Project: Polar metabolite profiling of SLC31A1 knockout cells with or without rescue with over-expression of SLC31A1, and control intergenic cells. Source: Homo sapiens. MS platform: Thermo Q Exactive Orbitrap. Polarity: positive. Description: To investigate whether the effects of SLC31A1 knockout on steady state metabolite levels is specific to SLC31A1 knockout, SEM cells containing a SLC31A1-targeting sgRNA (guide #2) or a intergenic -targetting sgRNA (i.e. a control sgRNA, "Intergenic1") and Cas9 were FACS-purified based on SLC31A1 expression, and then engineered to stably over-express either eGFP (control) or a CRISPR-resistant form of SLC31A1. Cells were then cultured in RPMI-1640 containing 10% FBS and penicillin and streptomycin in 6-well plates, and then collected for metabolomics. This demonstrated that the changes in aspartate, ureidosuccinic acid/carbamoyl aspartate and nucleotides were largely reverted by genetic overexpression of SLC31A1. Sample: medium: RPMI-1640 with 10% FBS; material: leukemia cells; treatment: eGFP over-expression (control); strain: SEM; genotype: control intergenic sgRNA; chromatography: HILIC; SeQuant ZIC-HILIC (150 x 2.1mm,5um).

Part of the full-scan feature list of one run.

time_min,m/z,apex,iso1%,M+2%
7.05,187.071,3.6e6,-,-
7.05,113.034,3.6e6,-,-
7.05,191.103,3.5e6,-,-
7.08,157.061,9.4e6,7,-
7.13,124.087,2.3e7,6,-
7.13,170.092,2.1e7,8,-
7.13,98.071,1.8e7,5,-
7.13,284.070,1.5e7,-,-
7.13,153.000,4.9e6,6,-
7.16,85.076,2.0e7,4,-
7.16,128.082,5.1e6,-,-
7.16,111.055,3.5e6,-,-
7.18,118.086,3.2e7,5,-
7.18,124.100,1.9e7,-,-
7.18,72.081,6.1e6,5,6
7.18,77.091,5.8e6,-,-
7.18,88.076,5.4e6,-,-
7.21,120.065,7.3e6,-,-
7.24,112.087,3.1e7,5,-
7.24,126.102,2.1e7,6,-
7.24,87.092,1.8e7,-,-
7.24,103.087,1.5e7,4,-
7.24,101.071,1.2e7,5,-
7.24,128.118,1.2e7,6,-
7.24,151.098,1.2e7,7,8
7.24,122.071,1.1e7,8,-
7.24,137.082,1.0e7,-,-
7.24,140.082,9.9e6,7,-
7.24,153.113,9.9e6,8,-
7.24,110.071,9.7e6,7,-
7.24,97.076,8.5e6,-,-
7.24,154.097,7.6e6,-,-
7.24,138.102,6.0e6,8,-
7.24,113.071,5.5e6,-,-
7.24,130.097,5.4e6,-,-
7.24,165.113,5.1e6,-,-
7.24,113.107,4.9e6,-,-
7.24,142.097,4.9e6,-,-
7.24,155.093,4.8e6,-,-
7.24,150.103,4.6e6,-,-
7.24,115.087,4.4e6,-,-
7.24,127.087,4.2e6,-,-
7.24,139.098,4.1e6,-,-
7.24,169.108,4.0e6,-,-
7.24,181.108,3.7e6,-,-
7.24,168.113,3.6e6,-,-
7.24,166.097,3.6e6,-,-
7.24,117.066,3.4e6,-,-
7.24,178.109,3.4e6,-,-
7.24,193.108,3.4e6,-,-
7.34,155.045,3.4e6,9,-
7.37,122.084,5.7e7,-,-
7.37,116.066,3.6e6,-,-
7.39,111.092,3.3e7,6,-
7.39,73.076,9.2e6,-,-
7.39,116.067,4.6e6,-,-
7.45,116.071,6.9e8,0,-
7.45,122.084,7.1e7,-,-
7.45,117.074,3.9e7,2,-
7.45,70.065,1.6e7,6,-
7.45,194.103,3.6e6,8,-
7.47,116.067,4.4e6,-,-
7.50,117.074,2.8e7,3,-
7.58,173.056,6.4e6,7,-
7.61,122.081,5.3e7,5,-
7.61,112.087,1.6e7,-,-
7.61,113.035,1.0e7,5,-
7.61,101.071,6.0e6,-,-
7.61,104.071,5.2e6,-,-
7.69,182.081,2.5e7,10,-
7.69,192.108,2.3e7,-,-
7.69,136.076,7.2e6,8,-
7.69,219.097,6.8e6,8,-
7.69,165.055,6.5e6,11,-
7.69,145.099,5.9e6,-,-
7.69,174.085,5.2e6,-,-
7.77,189.087,8.3e7,8,-
7.77,171.076,1.6e7,8,-
7.77,153.066,4.7e6,6,-
7.79,98.071,1.6e7,-,-
7.90,162.112,3.7e7,8,-
7.90,146.117,2.2e7,7,-
7.90,206.102,4.9e6,-,-
8.03,175.108,4.2e6,8,-
8.14,284.070,1.7e7,11,4
8.22,106.086,2.5e7,-,-
8.22,74.096,8.9e6,5,-
8.30,166.053,9.5e6,6,-
8.30,172.067,7.9e6,-,-
8.30,158.092,3.8e6,7,-
8.33,106.086,3.1e7,5,-
8.33,98.071,1.9e7,5,-
8.33,137.082,7.4e6,-,-
8.33,110.071,5.5e6,-,-
8.35,111.092,3.8e7,7,-
8.35,179.093,3.5e6,-,-
8.41,167.045,1.0e7,9,-
8.41,225.048,8.6e6,7,-
8.43,137.034,6.2e6,7,-
8.46,203.066,6.9e7,8,1
